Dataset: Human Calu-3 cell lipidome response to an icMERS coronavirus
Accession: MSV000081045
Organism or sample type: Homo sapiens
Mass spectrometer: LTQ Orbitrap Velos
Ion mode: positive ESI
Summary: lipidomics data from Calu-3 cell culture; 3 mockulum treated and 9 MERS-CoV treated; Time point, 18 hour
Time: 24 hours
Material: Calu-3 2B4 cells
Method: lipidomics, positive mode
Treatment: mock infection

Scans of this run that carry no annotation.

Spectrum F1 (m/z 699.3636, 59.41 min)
682.299|999  323.364|779  325.373|543  324.349|392  342.061|278  681.228|183  340.109|181  341.049|159  680.027|98  307.369|74

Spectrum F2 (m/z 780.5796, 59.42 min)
393.370|999  392.377|801  639.703|711  418.393|618  721.636|437  762.711|396  394.356|384  388.375|365  387.356|220  421.402|215  389.379|197  761.724|195  390.375|174  363.366|171

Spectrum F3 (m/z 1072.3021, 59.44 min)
429.072|999  355.126|959  519.145|651  1037.373|589  503.127|553  577.173|463  281.029|377  341.026|364  371.118|306  593.236|301  445.137|256  1056.150|218  266.970|197  1036.522|179

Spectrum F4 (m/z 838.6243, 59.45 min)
779.654|999  184.016|928  778.682|884  653.641|600  655.652|168  654.632|145  777.795|75

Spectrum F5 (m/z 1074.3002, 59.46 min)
1039.154|999  355.143|678  429.153|456  503.168|335  430.172|324  281.015|319  357.103|265  431.144|246  595.233|239  504.274|232  445.156|215  356.124|206  579.193|203  371.212|195

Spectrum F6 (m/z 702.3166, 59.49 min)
364.273|999  339.324|274  684.639|118  392.394|49

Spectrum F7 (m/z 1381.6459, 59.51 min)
814.641|999  815.778|532  808.737|188  1040.133|155  1220.102|140  1346.529|128  1265.550|120  1118.133|118  594.827|104  836.811|97  827.788|90  1017.029|90  1178.186|89  835.147|88

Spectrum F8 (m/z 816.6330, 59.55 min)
183.996|999  185.003|262  757.591|164  186.032|94  693.638|52  773.677|49

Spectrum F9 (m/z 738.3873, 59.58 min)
695.581|999  294.300|175  295.300|153  378.266|140  679.685|68  400.304|59  615.688|55  720.764|52  361.298|47  597.591|44  613.492|44  640.430|42

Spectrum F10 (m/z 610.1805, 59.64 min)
356.070|999  355.069|889  221.084|407  281.051|241  285.009|207  149.045|188  401.984|165  222.085|156  266.998|149  282.051|148  400.983|134  299.061|127  416.037|118  286.010|115

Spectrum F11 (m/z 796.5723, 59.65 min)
184.073|999  655.565|411  369.336|200

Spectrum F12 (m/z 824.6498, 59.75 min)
683.677|999  183.986|865  765.645|671  824.658|282  682.760|135  641.644|135  764.981|94  681.691|80  184.978|75

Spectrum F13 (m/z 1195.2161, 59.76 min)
1161.265|999  1178.022|810  1145.158|606  1129.270|451  1179.052|296  811.815|293  1034.734|280  1032.843|250  1093.704|246  1190.479|237  1033.692|235  820.644|235  826.838|225  1143.478|223

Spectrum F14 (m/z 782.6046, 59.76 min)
723.530|999  146.982|608  184.073|495  599.494|419  577.567|229  418.340|191  724.536|190  419.343|148  577.493|102  417.336|85  600.497|80  392.324|71  393.327|52  391.316|48

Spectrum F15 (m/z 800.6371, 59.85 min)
184.025|999  757.656|259  184.992|178  740.658|60  659.666|57

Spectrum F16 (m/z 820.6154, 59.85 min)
184.073|999  761.544|419  146.982|409  637.552|264  615.569|187  679.561|61  164.008|51  657.580|46

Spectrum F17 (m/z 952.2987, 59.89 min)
355.069|999  341.017|527  281.050|359  359.028|311  285.009|237  266.999|191  299.061|165  149.044|152  429.088|137  221.084|128  223.063|123  225.042|84  147.066|69  251.093|67

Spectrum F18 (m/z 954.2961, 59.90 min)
264.268|999  355.070|786  341.016|406  357.066|391  356.069|377  281.051|331  359.027|290  285.009|264  342.017|239  223.064|177  343.017|172  282.279|160  266.999|159  283.047|154

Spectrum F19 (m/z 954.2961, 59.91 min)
891.259|999  429.083|771  431.136|719  430.096|510  355.065|476  357.027|339  890.540|307  356.044|222  630.639|134  612.683|128  341.008|119  505.105|98  447.189|91  342.016|89

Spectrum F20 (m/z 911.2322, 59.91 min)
355.069|999  356.070|835  357.067|753  281.051|427  358.068|368  341.017|346  223.063|338  285.009|305  342.017|292  282.051|259  343.015|250  283.047|245  299.060|236  266.998|207

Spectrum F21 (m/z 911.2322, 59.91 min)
371.179|999  373.140|899  372.129|899  446.204|813  447.180|779  448.151|719  357.100|693  356.118|691  355.111|663  431.140|631  445.124|603  430.148|600  341.066|480  281.069|466

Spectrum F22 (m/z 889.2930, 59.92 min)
801.672|999  829.795|938  802.678|626  830.728|361  871.899|239  870.844|206  828.658|190  504.502|143  604.454|136  605.472|128  704.690|125  705.668|124  689.731|116  283.058|112

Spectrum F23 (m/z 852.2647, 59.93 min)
184.073|999  357.067|297  355.070|191  668.592|176  356.071|175  792.584|109  358.068|107  343.014|107  669.596|97  281.051|91  287.007|88  361.024|86  185.076|85  283.048|75

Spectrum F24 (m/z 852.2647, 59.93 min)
373.090|999  447.140|939  357.064|795  792.634|573  372.132|553  431.096|507  449.135|504  371.102|474  355.062|466  374.107|444  448.175|422  446.169|393  375.104|342  793.692|308

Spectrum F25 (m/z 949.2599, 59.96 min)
930.799|999  845.159|472  624.774|460  932.944|371  931.844|288  606.715|254  889.802|196  888.530|194  633.584|154  859.120|144  604.845|119  605.784|99  890.817|96  786.762|88

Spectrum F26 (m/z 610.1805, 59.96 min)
355.069|999  221.084|352  285.009|246  281.051|237  400.984|178  266.999|174  149.045|161  299.061|139  415.036|96  239.095|92  147.065|70  418.995|43

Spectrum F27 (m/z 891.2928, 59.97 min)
803.690|999  184.179|710  804.724|622  706.804|433  803.030|208  873.770|203  831.834|187  705.639|176  832.805|175  830.913|169  872.554|132  185.066|120  607.310|116  840.931|115

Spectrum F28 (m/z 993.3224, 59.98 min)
905.141|999  811.681|485  975.809|481  287.063|303  831.115|291  974.723|174  669.072|164  697.247|163  808.745|139  935.794|137  817.014|135  904.469|130  982.144|113  908.615|112

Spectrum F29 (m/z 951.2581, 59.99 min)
847.153|999  935.248|979  933.832|607  890.722|477  892.721|453  933.017|361  862.995|299  861.132|277  916.189|244  729.092|223  773.510|209  828.585|183  768.833|179  858.736|166

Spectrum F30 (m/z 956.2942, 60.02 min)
264.268|999  265.271|427  357.067|174  355.072|106  343.013|106  282.277|95  252.269|79  793.618|71  356.071|71  281.052|71  253.272|67  287.005|63  341.017|58  223.062|56

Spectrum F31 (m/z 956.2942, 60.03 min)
893.327|999  431.174|868  430.199|454  357.067|404  432.143|397  429.162|360  433.184|341  355.107|302  631.851|297  892.663|296  613.766|288  356.126|230  358.113|169  891.810|153

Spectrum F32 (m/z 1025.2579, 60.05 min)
1008.898|999  937.923|695  864.811|585  1007.886|497  390.144|387  844.659|376  968.840|325  993.475|323  577.553|284  939.171|269  665.575|264  578.707|249  966.115|223  982.749|196

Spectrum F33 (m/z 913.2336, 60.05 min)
357.067|999  356.070|616  358.067|596  355.069|502  283.047|372  343.015|367  281.051|290  359.062|276  282.051|275  330.181|236  361.025|235  344.016|219  223.063|212  285.009|212

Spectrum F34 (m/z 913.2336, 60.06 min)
373.136|999  448.197|927  447.224|867  853.717|864  357.111|720  374.141|712  431.147|616  432.189|585  372.187|572  358.133|494  446.171|461  283.084|446  852.690|431  356.130|421

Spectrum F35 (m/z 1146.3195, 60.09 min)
1112.299|999  429.155|462  1111.467|444  355.172|298  430.160|291  504.225|186  370.917|102  1096.203|90  341.095|85  281.124|84  445.045|73  356.225|68  578.338|61  268.009|55

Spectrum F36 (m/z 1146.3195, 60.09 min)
1111.275|999  355.149|737  429.108|631  1110.573|480  503.198|374  341.069|158  371.085|155  445.097|137  281.001|128  1137.411|87  267.111|76  324.992|73  1095.135|72  359.155|65

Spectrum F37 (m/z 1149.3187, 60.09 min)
1114.276|999  1113.648|341  356.048|242  431.022|153  281.059|148  355.037|135  446.046|107  1112.431|106  430.105|95  429.162|83  358.077|73  579.070|64  326.985|60  266.965|60

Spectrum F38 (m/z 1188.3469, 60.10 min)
1101.085|999  1130.053|804  721.527|587  1171.341|572  1019.588|549  1139.176|518  720.796|499  663.560|411  1026.840|402  583.438|348  1146.220|332  849.881|203  853.872|199  596.152|112

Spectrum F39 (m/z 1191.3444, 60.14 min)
1176.395|999  1044.376|468  1175.390|369  342.147|305  1028.848|304  1043.209|276  863.036|248  1159.233|217  852.473|209  1173.104|192  614.260|191  853.542|181  534.992|141  732.174|129

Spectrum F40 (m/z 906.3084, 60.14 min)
355.069|999  341.017|394  281.051|338  359.028|231  285.009|219  299.061|186  266.999|182  221.084|132  149.045|130  223.063|130  429.088|96  824.548|86  415.033|83  225.042|75

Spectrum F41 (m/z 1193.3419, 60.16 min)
1193.344|999  1177.497|297  1046.423|117  1044.315|74  971.359|70  1045.345|44  1017.465|33  1030.909|32  768.992|31  1178.432|23  852.794|20  565.752|18  1038.873|18  793.197|18

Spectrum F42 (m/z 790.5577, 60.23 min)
605.652|999  184.017|569  185.013|110

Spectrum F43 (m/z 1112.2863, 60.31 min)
1025.067|999  1095.066|919  1096.088|716  1026.154|525  951.011|233  891.115|207  1091.422|172  1052.851|139  937.114|124  730.114|121  429.206|106  925.546|89  752.697|89  1053.723|87

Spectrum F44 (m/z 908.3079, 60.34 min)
355.069|999  341.017|403  281.051|376  285.010|243  357.069|231  299.060|189  359.026|182  356.069|179  223.064|167  149.045|148  266.998|142  221.084|130  207.032|107  225.042|92

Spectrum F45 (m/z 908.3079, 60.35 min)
355.122|999  817.304|995  357.121|619  356.125|499  505.231|325  816.518|321  429.158|284  875.342|251  445.178|227  371.156|222  281.054|194  504.251|172  503.195|172  430.233|161

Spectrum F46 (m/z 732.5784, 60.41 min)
184.073|999  340.292|260  339.289|167  341.295|151  368.323|132  369.327|107  367.319|78

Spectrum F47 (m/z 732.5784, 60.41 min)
393.328|999  392.355|619  394.309|599  365.285|446  714.667|426  364.291|366  366.287|260  340.323|254  368.356|177  339.331|153  341.320|141  184.010|125  369.352|115  367.349|86

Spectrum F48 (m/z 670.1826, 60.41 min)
341.018|999  355.070|580  359.028|568  221.084|385  429.088|321  149.045|227  225.043|191  281.051|165  285.009|145  400.984|144  266.999|102  239.095|98  207.032|97  147.066|95

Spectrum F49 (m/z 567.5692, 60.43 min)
328.377|999  548.631|881  311.359|874  283.324|799  327.396|722  549.670|245  329.348|136  301.361|119  268.338|112  312.326|91

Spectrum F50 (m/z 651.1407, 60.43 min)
221.084|999  149.045|996  400.984|716  147.065|420  341.017|333  239.095|310  225.042|288  281.051|238  285.009|224  359.028|168  418.994|158  266.998|148  207.032|145  299.061|128

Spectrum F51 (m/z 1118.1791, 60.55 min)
1070.162|999  749.694|857  748.707|726  1054.130|656  1012.204|176  1053.112|94  1084.225|66  966.151|60  1102.198|51  1086.140|47  1072.147|40

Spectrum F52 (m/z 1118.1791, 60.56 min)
748.775|999  1069.049|212  1053.192|173  1011.238|99  748.145|56  1083.157|44

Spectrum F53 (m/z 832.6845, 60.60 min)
447.431|999  448.418|615  446.394|581  184.005|350  814.722|328  386.339|223  745.082|219  744.082|196  633.665|190  647.713|165  773.666|148  385.323|144  691.687|111  387.311|108

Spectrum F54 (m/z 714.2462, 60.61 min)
237.079|999  295.318|319  294.315|314  311.098|54

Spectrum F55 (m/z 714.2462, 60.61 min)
237.056|999  295.335|210  294.327|195  311.110|144  371.121|111  355.088|70  385.109|61  445.178|57  207.027|52  459.172|49

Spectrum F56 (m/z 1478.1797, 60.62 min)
772.710|999  774.813|559  775.615|556  746.506|448  958.882|398  1295.073|348  955.883|342  875.127|310  452.187|283  773.754|254  871.783|247  706.730|214  466.291|211  997.894|211

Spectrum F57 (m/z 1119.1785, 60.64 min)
1072.060|999  1056.223|604  1014.243|305  749.898|128  750.719|97  1013.394|85  1104.083|75  751.897|73  1086.379|64  796.123|58  1102.956|42

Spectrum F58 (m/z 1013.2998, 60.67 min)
965.277|999  429.136|634  503.110|519  505.152|502  431.234|459  355.075|423  979.368|313  281.122|306  964.393|304  430.110|292  504.254|186  371.203|182  357.155|157  356.174|140

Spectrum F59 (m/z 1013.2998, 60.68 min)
964.329|999  429.166|884  503.123|659  504.208|605  430.124|533  355.046|511  978.230|457  963.472|356  356.169|337  280.991|294  341.060|195  371.065|147  445.175|135  282.006|120

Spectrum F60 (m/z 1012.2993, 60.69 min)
429.158|999  503.159|874  963.352|653  355.094|562  281.032|296  977.336|286  962.707|232  341.131|203  445.195|194  371.154|161  961.659|68  725.187|67  267.065|59  519.281|59

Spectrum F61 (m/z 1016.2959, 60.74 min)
967.340|999  431.043|683  505.173|491  981.318|444  430.136|404  507.083|385  432.139|367  966.654|326  504.175|294  357.098|291  429.081|268  506.106|239  965.654|223  281.116|219

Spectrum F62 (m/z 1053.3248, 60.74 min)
966.077|999  892.140|217  877.865|125  832.101|122  965.016|99  804.065|66  758.091|54  280.997|49  833.288|45  355.135|45  608.284|45  670.169|40

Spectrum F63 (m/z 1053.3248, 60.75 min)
965.100|999  891.070|269  831.166|131  1035.289|100  683.043|59  964.111|49  757.207|45  669.447|42

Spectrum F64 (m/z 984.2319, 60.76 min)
642.744|999  966.852|988  660.827|766  423.245|747  641.804|636  861.267|578  396.387|555  968.250|530  965.996|521  877.393|518  430.215|488  924.949|488  896.063|482  422.289|480

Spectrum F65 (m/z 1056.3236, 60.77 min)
968.132|999  1037.938|281  894.224|260  967.119|177  357.145|105  422.240|100  1041.233|87  282.079|87  432.369|80  909.383|78  1039.024|75  1018.913|69  996.860|64  537.080|62

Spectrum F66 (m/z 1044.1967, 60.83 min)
1026.843|999  1027.937|758  996.078|640  956.980|432  835.998|303  1010.074|290  994.472|273  937.995|235  774.635|226  480.522|219  582.110|200  725.864|200  985.210|199  431.239|193

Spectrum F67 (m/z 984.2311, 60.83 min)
968.056|999  863.549|737  644.799|721  768.805|566  802.814|451  643.970|441  969.059|437  627.510|434  403.345|390  829.093|344  970.140|327  801.293|302  599.548|290  770.923|257

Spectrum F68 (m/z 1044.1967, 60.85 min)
1026.182|999  984.648|890  956.050|645  995.096|604  1009.002|531  1027.113|441  1011.346|382  431.943|367  390.083|308  453.030|300  880.700|291  983.838|291  937.215|287  819.985|238

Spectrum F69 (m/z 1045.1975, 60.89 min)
1029.873|999  437.394|718  987.869|609  1012.164|574  1028.887|563  1002.887|425  272.959|424  485.425|384  647.911|354  989.736|335  465.434|323  706.710|309  432.339|282  996.654|237

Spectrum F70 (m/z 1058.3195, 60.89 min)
1022.972|999  1041.019|750  970.012|563  1040.220|560  1009.273|392  998.158|325  1023.714|325  825.772|317  897.011|311  1025.102|305  969.128|295  996.978|289  880.317|278  1042.009|265

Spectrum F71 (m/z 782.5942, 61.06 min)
421.367|999  723.579|938  420.383|703  422.355|483  764.681|308  641.660|263  362.300|231  763.691|186  361.292|145  599.600|144  390.300|127  363.309|120  602.662|77  393.336|65

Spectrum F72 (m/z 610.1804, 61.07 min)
355.069|999  221.084|319  281.051|215  285.010|177  400.984|155  149.045|130  266.999|127  299.061|115  415.036|100  239.095|82  147.066|54  418.995|42

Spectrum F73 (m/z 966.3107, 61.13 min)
429.085|999  889.139|567  355.055|511  341.000|134  503.125|109  445.109|105  280.992|86  371.078|73  596.776|68  519.132|60  887.816|58  878.031|51  266.898|51  651.269|51

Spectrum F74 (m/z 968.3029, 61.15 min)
355.069|999  341.017|490  281.051|423  285.009|282  299.061|278  359.028|275  266.998|165  223.063|156  149.045|140  225.042|119  429.087|103  415.035|73  221.084|59  207.031|52

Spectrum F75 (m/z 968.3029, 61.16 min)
429.100|999  355.067|970  891.252|566  371.062|474  431.107|439  341.006|429  281.005|405  445.141|391  430.105|276  503.119|221  266.892|205  890.604|187  357.062|162  356.038|154

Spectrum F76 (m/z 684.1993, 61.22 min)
341.018|999  355.070|600  359.028|580  221.084|428  429.088|378  149.045|236  225.043|209  281.051|177  400.984|148  285.010|134  239.095|106  207.032|104  299.061|102  147.066|100

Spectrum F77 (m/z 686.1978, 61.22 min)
341.017|999  343.015|998  221.084|656  357.067|638  342.018|599  359.028|595  361.026|586  355.069|581  431.086|499  149.045|470  356.070|367  360.029|367  225.043|344  429.088|270

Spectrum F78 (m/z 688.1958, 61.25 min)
343.015|999  357.067|580  361.026|564  344.015|422  221.084|392  342.018|389  345.012|386  149.045|357  431.086|345  223.080|315  341.017|314  356.070|266  359.060|251  358.068|250

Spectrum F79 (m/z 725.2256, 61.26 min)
364.260|999  681.474|664  365.322|490  682.538|312  361.412|309  666.523|294  707.658|249  600.689|195  601.717|189  706.787|173  626.968|163  362.355|136  627.612|120  459.389|89

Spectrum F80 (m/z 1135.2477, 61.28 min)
1011.195|999  995.233|543  1083.170|177  1101.320|158  1010.174|124  994.429|122  921.079|119  631.779|59  1009.125|59  1100.624|57  993.613|56  907.216|55  1069.312|50

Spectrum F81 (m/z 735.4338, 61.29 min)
379.372|999  184.009|692  361.379|387  321.988|256  718.493|243  611.608|151  717.880|149  637.638|117  589.701|105  593.657|103  594.645|101  615.653|69  184.979|68  716.734|54

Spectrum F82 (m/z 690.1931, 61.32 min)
345.012|999  343.015|910  344.015|786  359.065|667  363.023|585  361.026|572  357.067|562  223.080|544  358.068|461  362.026|461  433.084|459  149.045|405  221.084|341  346.013|298

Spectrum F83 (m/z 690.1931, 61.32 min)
433.114|999  432.137|535  434.116|453  431.146|448  435.119|445  359.074|176  357.090|125  345.024|112  343.015|112  358.085|111  430.188|85  344.039|83  360.078|65  361.062|55

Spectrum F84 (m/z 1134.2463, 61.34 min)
1010.206|999  994.247|507  1082.149|151  1009.043|137  920.161|128  1100.412|104  993.251|91  906.199|90  1099.769|83  630.799|82  648.785|51  938.248|42

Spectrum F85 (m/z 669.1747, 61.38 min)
650.797|999  651.737|347  311.292|181  341.359|133  283.326|78

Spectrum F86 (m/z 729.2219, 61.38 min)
339.288|999  612.005|572  340.292|512  324.972|464  246.869|460  271.004|440  280.910|420  702.930|417  146.982|414  403.385|412  110.900|404  634.554|404  326.970|401  501.795|394

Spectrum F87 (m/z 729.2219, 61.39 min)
390.317|999  711.686|765  392.390|665  391.313|459  669.479|428  710.688|338  393.425|262  685.583|249  670.528|240  337.385|181  339.310|175  364.280|142  431.104|132  671.659|93

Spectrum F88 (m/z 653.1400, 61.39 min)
634.765|999  635.780|807  311.241|336  221.064|334  355.105|268  431.204|263  357.202|262  491.131|242  223.066|164  293.306|158  385.398|147  565.197|142  356.094|141  222.065|114

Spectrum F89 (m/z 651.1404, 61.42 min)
221.084|999  400.984|467  149.045|410  355.068|321  341.018|291  225.043|257  285.008|225  632.626|202  281.051|191  239.095|165  359.024|154  299.061|153  415.045|152  266.997|143

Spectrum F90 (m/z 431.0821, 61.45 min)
343.015|999  361.025|616  149.045|373  342.018|368  341.017|235  360.028|233  147.065|162  359.028|146  151.041|113  326.983|105  150.043|67  149.062|48  431.086|47  225.042|46

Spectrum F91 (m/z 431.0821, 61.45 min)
342.992|999  342.019|309  340.991|207  360.968|133
